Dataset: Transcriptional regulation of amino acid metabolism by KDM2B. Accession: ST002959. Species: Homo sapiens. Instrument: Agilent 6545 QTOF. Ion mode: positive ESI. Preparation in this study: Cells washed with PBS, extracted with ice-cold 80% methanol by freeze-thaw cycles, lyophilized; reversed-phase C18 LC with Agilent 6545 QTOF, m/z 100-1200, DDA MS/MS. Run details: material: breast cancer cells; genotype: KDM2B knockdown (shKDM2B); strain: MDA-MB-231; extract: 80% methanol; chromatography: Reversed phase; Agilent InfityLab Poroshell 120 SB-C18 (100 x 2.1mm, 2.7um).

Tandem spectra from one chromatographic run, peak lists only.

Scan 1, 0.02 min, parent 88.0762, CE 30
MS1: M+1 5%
88.0763 (999), 72.9989 (22), 70.0662 (260), 69.8891 (14), 69.0707 (8), 68.0504 (6), 60.0451 (7), 58.0659 (7), 56.0502 (8)

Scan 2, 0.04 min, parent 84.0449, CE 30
84.0454 (999), 56.9655 (6), 56.0503 (192), 55.0552 (19)

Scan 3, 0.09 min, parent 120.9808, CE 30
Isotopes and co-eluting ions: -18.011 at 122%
111.0244 (202), 105.9350 (151), 97.0083 (258), 84.9605 (999), 56.9358 (115), 55.9354 (149)

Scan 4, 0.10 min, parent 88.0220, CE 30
72.9988 (91), 70.0662 (999), 69.0708 (40), 68.0504 (27), 56.0502 (39)

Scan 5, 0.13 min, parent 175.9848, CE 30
161.9693 (25), 161.0094 (20), 143.9591 (26), 137.0629 (18), 133.9748 (15), 132.9675 (56), 132.0284 (21), 131.0360 (53), 130.0326 (841), 128.9509 (15), 117.9800 (125), 116.9729 (51), 115.9643 (83), 114.9571 (130), 103.9398 (11), 95.0168 (23), 90.0183 (17), 89.0255 (26), 88.0222 (999), 86.0069 (29), 77.0063 (11), 74.9384 (16), 62.9908 (10)

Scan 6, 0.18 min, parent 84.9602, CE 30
84.9604 (295), 71.9524 (106), 57.0341 (47), 56.0503 (999)

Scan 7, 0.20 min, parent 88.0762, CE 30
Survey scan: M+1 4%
88.0763 (999), 72.9987 (24), 72.0452 (6), 70.0662 (256), 69.0707 (7), 68.0504 (6), 58.0659 (6), 56.0502 (11)

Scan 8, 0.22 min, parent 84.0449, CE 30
84.0454 (999), 71.9525 (12), 56.9655 (8), 56.0503 (186), 55.0552 (22)

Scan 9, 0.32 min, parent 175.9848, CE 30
161.9692 (38), 161.0087 (31), 143.9591 (28), 137.0629 (16), 135.9466 (11), 132.9670 (54), 132.0284 (14), 131.0365 (62), 130.0326 (827), 117.9800 (135), 116.9730 (51), 115.9643 (83), 114.9571 (149), 103.9398 (16), 98.9845 (12), 95.0168 (21), 94.0657 (14), 92.9482 (10), 90.0183 (20), 89.0254 (25), 88.0222 (999), 86.0068 (27), 77.0063 (18), 74.9384 (12), 62.9903 (14), 57.0709 (12)

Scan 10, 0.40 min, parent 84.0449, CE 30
84.0454 (999), 71.9948 (8), 57.0341 (6), 56.0503 (175), 55.0552 (14)

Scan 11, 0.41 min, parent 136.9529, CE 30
118.9437 (504), 91.0552 (999), 90.9481 (573), 71.0743 (718)

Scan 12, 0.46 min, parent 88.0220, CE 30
72.9987 (76), 70.0662 (999), 69.0707 (41), 68.0504 (27), 60.0451 (21), 58.0659 (21), 56.0506 (37)

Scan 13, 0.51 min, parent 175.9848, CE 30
161.9708 (43), 161.0091 (33), 149.0232 (11), 143.9590 (27), 137.0629 (16), 133.9749 (21), 132.9671 (60), 132.0284 (16), 131.0363 (51), 130.0326 (905), 128.9509 (20), 117.9800 (159), 116.9729 (72), 115.9644 (100), 114.9571 (165), 103.9398 (14), 98.9845 (18), 95.0168 (22), 94.0657 (13), 92.9491 (17), 90.0183 (18), 89.0257 (31), 88.0222 (999), 86.0069 (24), 77.0063 (13), 74.9384 (20), 62.9903 (14), 57.0709 (14)

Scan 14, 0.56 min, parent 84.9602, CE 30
84.9604 (324), 71.9525 (59), 68.0254 (24), 67.0552 (33), 57.0345 (67), 56.0503 (999)

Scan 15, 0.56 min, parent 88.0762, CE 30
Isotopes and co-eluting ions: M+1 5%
88.0763 (999), 72.9988 (21), 70.0662 (256), 69.0707 (8), 60.0456 (5), 58.0659 (7), 56.0506 (8)

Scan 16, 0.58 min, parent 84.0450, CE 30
84.0454 (999), 71.9530 (9), 56.9659 (7), 56.0503 (189), 55.0552 (17)

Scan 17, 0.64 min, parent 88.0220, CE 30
72.9987 (84), 71.0136 (20), 70.0662 (999), 69.0708 (40), 68.0504 (25), 58.0659 (23), 56.0502 (27)

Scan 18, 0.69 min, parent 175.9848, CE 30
161.9695 (30), 161.0082 (27), 143.9591 (27), 137.0629 (12), 133.9749 (16), 132.9672 (53), 132.0284 (19), 131.0357 (43), 130.0326 (854), 128.9509 (14), 117.9800 (109), 116.9728 (61), 115.9643 (74), 114.9570 (129), 103.9398 (15), 98.9845 (12), 95.0168 (17), 94.0657 (13), 90.0183 (16), 89.0254 (32), 88.0221 (999), 86.0069 (23), 77.0063 (13), 74.9384 (20), 62.9908 (20), 57.0709 (11)

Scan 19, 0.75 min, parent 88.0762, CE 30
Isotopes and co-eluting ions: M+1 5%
88.0763 (999), 72.9988 (21), 72.0452 (7), 70.0662 (254), 68.0504 (7), 58.0659 (5), 56.0502 (7)

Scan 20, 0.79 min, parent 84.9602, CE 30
84.9605 (301), 71.9525 (100), 68.0254 (26), 67.0552 (44), 56.9655 (80), 56.0503 (999)

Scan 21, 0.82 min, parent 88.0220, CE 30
72.9987 (85), 70.0662 (999), 69.0706 (47), 60.0456 (26), 56.0502 (34)

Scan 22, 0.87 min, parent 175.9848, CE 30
161.9710 (27), 161.0087 (37), 143.9590 (25), 137.0629 (11), 133.9749 (14), 132.9672 (50), 132.0284 (10), 131.0364 (53), 130.0327 (874), 128.9509 (14), 117.9802 (115), 116.9718 (49), 115.9643 (77), 114.9571 (129), 103.9398 (14), 98.9845 (15), 95.0168 (24), 94.0657 (13), 90.9481 (13), 90.0183 (17), 89.0257 (37), 88.0222 (999), 86.0061 (32), 77.0063 (16), 74.9384 (20), 62.9903 (21), 57.0709 (12)

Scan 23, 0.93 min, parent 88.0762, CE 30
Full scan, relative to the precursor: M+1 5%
88.0763 (999), 72.9988 (25), 72.0452 (7), 70.0662 (250), 69.8996 (14), 69.0707 (9), 68.0504 (7), 58.0659 (5), 56.0506 (14)

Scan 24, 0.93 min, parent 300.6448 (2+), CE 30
426.2004 (79), 425.2001 (529), 408.1933 (76), 407.1904 (417), 390.1631 (36), 383.1731 (23), 365.1684 (27), 288.1314 (26), 264.1495 (82), 263.1460 (999), 246.1204 (123), 221.1234 (82), 177.0955 (39), 176.0915 (611), 158.0813 (139), 140.0702 (64), 128.0708 (25), 116.0710 (17), 112.0759 (37), 110.0599 (94), 100.0760 (17), 98.0608 (115), 86.0607 (390), 85.0289 (44), 74.0609 (230), 71.0863 (16), 70.0658 (32), 58.0661 (36)

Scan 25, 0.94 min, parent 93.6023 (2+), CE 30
113.1160 (24), 112.1128 (339), 85.5908 (11), 85.0890 (125), 84.0812 (166), 72.0817 (314), 71.5754 (73), 71.4566 (12), 71.0738 (999), 70.0662 (90), 58.0660 (201), 57.5598 (36), 57.0582 (511), 56.0503 (29), 55.0552 (29)

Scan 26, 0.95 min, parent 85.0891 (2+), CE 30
140.5746 (12), 113.1161 (14), 112.1130 (254), 102.9707 (11), 98.0966 (12), 83.0862 (25), 82.0656 (15), 72.0817 (42), 71.9525 (62), 71.5754 (46), 71.0738 (999), 70.4438 (32), 70.0662 (343), 69.0348 (13), 68.0249 (14), 67.0552 (38), 58.0660 (88), 57.5598 (33), 57.0583 (747), 56.0503 (379), 55.0551 (134)

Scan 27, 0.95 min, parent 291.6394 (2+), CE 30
409.1928 (20), 408.1896 (162), 407.1905 (999), 390.1614 (96), 365.1683 (97), 288.1319 (27), 264.1491 (61), 263.1459 (653), 256.1346 (115), 246.1205 (143), 221.1262 (73), 177.0954 (38), 176.0913 (536), 158.0811 (127), 140.0717 (53), 128.0708 (21), 112.0770 (32), 110.0608 (95), 98.0606 (120), 97.7346 (21), 86.0606 (430), 85.0295 (54), 84.0820 (21), 82.0663 (22), 74.0608 (242), 70.0662 (36), 69.8814 (59), 58.0659 (36)

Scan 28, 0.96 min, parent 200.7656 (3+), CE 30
264.1495 (108), 263.1459 (999), 246.1197 (222), 221.1256 (141), 204.0986 (45), 194.1024 (38), 187.0085 (44), 177.9568 (46), 177.0954 (37), 176.0914 (643), 158.0818 (104), 153.9599 (56), 140.0702 (34), 132.0772 (101), 127.0392 (38), 114.0553 (64), 110.0610 (61), 101.0235 (90), 99.0451 (265), 98.0607 (64), 86.0604 (187), 85.0296 (63), 83.0137 (48), 81.0340 (33), 74.0608 (92), 73.0295 (38), 71.3479 (43), 71.0499 (73)

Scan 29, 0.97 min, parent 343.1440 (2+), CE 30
511.2021 (29), 510.1969 (129), 467.2016 (17), 466.2071 (44), 438.0056 (14), 321.1543 (99), 291.1427 (119), 264.1491 (81), 263.1462 (999), 246.1205 (70), 221.1236 (45), 214.1392 (24), 190.0528 (14), 177.0954 (26), 176.0916 (421), 158.0814 (112), 140.0702 (43), 128.0708 (15), 112.0759 (29), 110.0610 (51), 100.0760 (21), 98.0609 (88), 86.0607 (268), 85.0288 (33), 74.0609 (168), 71.0817 (23), 70.0662 (32), 58.0659 (24)

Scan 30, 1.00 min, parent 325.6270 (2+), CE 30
407.1905 (142), 372.1572 (148), 371.1522 (530), 333.1507 (164), 303.1292 (288), 264.1491 (90), 263.1461 (999), 251.0720 (82), 215.0846 (139), 214.5917 (106), 212.0768 (97), 201.0847 (108), 195.0860 (92), 192.0793 (118), 186.0806 (181), 185.5737 (102), 185.0712 (144), 182.0661 (110), 179.5889 (337), 176.0915 (425), 173.0725 (186), 158.0814 (147), 140.0702 (161), 110.0610 (103), 98.0607 (180), 86.0607 (128), 74.0608 (483), 70.9189 (98)

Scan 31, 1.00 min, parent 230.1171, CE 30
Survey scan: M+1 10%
230.1181 (999), 216.9513 (180), 206.9658 (23), 200.1066 (31), 198.9385 (29), 188.9568 (30), 171.0814 (15), 158.0268 (15), 102.9707 (14), 96.9956 (10), 88.0763 (12), 84.9604 (159), 57.0709 (8)

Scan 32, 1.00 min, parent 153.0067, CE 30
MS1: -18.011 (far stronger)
153.0059 (63), 139.0273 (51), 138.0301 (29), 134.9955 (122), 133.9998 (44), 121.0165 (279), 120.0200 (145), 119.0189 (21), 116.9861 (84), 115.9891 (11), 107.0009 (65), 106.0042 (32), 104.9490 (21), 102.9707 (99), 102.0099 (35), 91.9410 (11), 88.9911 (77), 87.9938 (37), 84.9604 (999), 70.9805 (34), 69.9838 (22)

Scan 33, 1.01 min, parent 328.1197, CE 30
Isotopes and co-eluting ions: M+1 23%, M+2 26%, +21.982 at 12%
300.9037 (19), 282.8931 (14), 263.1462 (12), 250.9400 (27), 232.9281 (68), 218.9839 (51), 215.1412 (91), 214.9173 (37), 214.1393 (999), 174.9930 (20), 98.9846 (234)

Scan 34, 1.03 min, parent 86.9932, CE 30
86.9935 (947), 70.0663 (124), 68.9832 (999)

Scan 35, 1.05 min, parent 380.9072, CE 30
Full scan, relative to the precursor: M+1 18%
267.1344 (259), 263.1462 (173), 232.9280 (282), 216.9485 (152), 214.9171 (213), 182.9993 (112), 176.0938 (90), 90.9769 (999), 85.0289 (114), 55.9973 (92)

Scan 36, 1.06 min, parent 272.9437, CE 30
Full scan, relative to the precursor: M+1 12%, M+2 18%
204.9580 (39), 90.9777 (999)

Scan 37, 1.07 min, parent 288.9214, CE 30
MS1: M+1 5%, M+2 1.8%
220.9359 (124), 106.9515 (11), 90.9777 (999)

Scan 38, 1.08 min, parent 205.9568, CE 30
131.1467 (54), 130.1424 (71), 129.1385 (16), 114.1188 (26), 113.1159 (40), 91.9809 (19), 90.9777 (999)

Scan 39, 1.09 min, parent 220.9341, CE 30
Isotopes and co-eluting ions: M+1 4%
202.8870 (18), 90.9777 (999)

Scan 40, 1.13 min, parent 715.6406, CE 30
528.7571 (198), 504.7311 (267), 502.7263 (167), 470.7979 (127), 468.7480 (80), 466.7531 (132), 446.7685 (470), 444.7691 (549), 424.7851 (87), 422.7906 (133), 388.8059 (160), 386.8142 (428), 364.8313 (112), 362.7847 (91), 360.7874 (93), 328.8557 (78), 320.7992 (95), 318.8031 (155), 304.8275 (210), 302.8282 (249), 244.8718 (67), 216.9240 (87), 114.8942 (82), 112.8961 (140), 98.9198 (132), 96.9222 (372), 82.9454 (323), 80.9489 (999)

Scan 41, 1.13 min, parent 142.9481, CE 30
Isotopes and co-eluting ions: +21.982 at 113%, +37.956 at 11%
142.9487 (831), 129.0997 (309), 124.9376 (999), 114.7109 (258), 79.8658 (249), 77.5061 (243), 72.8659 (443), 52.7763 (228)

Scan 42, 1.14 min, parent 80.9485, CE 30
80.9483 (999), 79.3377 (12), 72.4459 (13), 68.2174 (13), 64.9644 (11)

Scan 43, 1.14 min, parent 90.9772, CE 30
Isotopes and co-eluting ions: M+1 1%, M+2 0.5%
89.3946 (999), 87.8267 (899), 85.7134 (847), 71.4097 (833), 70.5106 (850), 66.3012 (831)

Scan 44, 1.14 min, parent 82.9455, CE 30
82.9456 (999), 71.4630 (38), 62.4776 (19), 52.2758 (17), 52.0276 (18)

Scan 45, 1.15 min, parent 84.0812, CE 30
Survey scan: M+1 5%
84.0813 (999), 82.0664 (17), 56.0502 (43), 55.0552 (35)

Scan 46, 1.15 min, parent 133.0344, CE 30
123.5805 (544), 97.5360 (424), 94.6804 (419), 71.2902 (999)

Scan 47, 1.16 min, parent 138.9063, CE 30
133.1856 (39), 80.9489 (999), 71.7036 (58), 69.4435 (41)

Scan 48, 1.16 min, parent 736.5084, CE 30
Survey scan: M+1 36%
444.7689 (88), 434.6946 (61), 386.8074 (61), 376.7339 (57), 374.7391 (134), 372.7366 (71), 316.7780 (104), 314.7820 (71), 272.7966 (71), 270.7992 (98), 266.8488 (62), 260.8132 (146), 258.8193 (590), 256.8207 (678), 254.8218 (186), 208.8910 (80), 206.8953 (63), 200.8604 (129), 198.8607 (300), 196.8657 (130), 140.9040 (89), 138.9061 (114), 114.8940 (101), 112.8960 (206), 98.9200 (152), 96.9222 (426), 82.9455 (349), 80.9483 (999)

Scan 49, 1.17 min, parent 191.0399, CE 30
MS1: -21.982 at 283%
191.0407 (999), 174.0135 (9), 173.0293 (121), 134.0190 (5), 72.0817 (30), 62.9827 (23)

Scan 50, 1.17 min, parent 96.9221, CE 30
96.9222 (999), 87.1808 (36), 81.7780 (36), 73.3038 (40), 53.8915 (43), 51.9821 (37)

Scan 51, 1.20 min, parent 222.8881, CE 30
164.9300 (999), 164.0295 (32), 162.9545 (11), 96.9223 (181)
